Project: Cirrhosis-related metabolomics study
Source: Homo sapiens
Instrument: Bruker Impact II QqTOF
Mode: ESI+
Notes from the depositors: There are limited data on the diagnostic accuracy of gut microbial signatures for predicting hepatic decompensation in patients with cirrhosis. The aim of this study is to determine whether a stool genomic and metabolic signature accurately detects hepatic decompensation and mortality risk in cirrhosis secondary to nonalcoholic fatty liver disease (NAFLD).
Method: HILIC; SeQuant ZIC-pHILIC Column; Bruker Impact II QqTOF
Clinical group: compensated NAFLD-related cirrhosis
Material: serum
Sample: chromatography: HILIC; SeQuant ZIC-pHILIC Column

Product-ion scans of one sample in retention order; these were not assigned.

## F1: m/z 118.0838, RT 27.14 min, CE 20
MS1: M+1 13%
[118.086,1.00]

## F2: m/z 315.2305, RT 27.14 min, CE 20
[315.234,1.00]

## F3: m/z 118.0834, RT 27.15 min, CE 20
[118.086,1.00]

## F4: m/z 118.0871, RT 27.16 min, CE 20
[118.085,1.00]

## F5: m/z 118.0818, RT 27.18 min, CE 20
[118.085,1.00]

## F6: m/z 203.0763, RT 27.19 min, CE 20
[101.008,1.00]
[119.018,0.83]

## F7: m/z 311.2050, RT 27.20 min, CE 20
[311.199,1.00]

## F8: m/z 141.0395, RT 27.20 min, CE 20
[83.021,1.00]

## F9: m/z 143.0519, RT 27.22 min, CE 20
[83.021,1.00]

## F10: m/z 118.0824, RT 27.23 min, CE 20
[118.086,1.00]

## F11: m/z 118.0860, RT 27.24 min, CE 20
[118.086,1.00]

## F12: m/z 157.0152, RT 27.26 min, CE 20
[98.975,1.00]

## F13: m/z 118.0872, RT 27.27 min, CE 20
[118.085,1.00]

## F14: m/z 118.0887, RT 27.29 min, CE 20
[118.084,1.00]

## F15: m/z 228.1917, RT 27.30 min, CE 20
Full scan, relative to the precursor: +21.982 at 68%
[95.084,1.00]

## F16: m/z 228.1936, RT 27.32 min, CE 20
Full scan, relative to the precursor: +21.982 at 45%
[95.085,1.00]

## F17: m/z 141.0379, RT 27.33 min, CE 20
[83.022,1.00]

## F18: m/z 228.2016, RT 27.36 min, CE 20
[81.069,0.54]
[83.085,0.46]
[95.085,1.00]
[109.100,0.55]

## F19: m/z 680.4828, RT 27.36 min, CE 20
[663.455,1.00]

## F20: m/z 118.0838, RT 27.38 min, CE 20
[118.085,1.00]

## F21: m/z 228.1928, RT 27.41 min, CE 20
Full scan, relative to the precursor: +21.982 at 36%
[67.053,0.39]
[81.069,0.52]
[95.085,1.00]
[109.100,0.78]

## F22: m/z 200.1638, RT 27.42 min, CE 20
[119.018,1.00]

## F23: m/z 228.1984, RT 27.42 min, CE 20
[67.054,0.39]
[69.070,0.24]
[81.070,0.47]
[83.085,0.37]
[95.085,1.00]
[109.100,0.51]

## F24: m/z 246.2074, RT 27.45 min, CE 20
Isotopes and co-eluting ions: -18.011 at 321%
[246.206,1.00]

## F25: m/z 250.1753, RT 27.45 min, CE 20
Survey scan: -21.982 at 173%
[250.177,1.00]

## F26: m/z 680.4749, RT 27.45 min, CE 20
[607.391,0.21]
[663.454,1.00]
[664.456,0.45]

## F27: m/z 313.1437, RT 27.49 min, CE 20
[91.054,1.00]

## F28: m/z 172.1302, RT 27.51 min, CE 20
[109.101,1.00]

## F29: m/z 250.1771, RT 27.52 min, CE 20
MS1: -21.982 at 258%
[250.176,1.00]

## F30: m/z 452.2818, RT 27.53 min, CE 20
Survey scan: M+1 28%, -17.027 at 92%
[98.984,0.24]
[155.008,0.66]
[173.020,0.28]
[263.236,0.28]
[337.273,1.00]
[339.289,0.63]
[417.240,0.60]
[419.254,0.52]
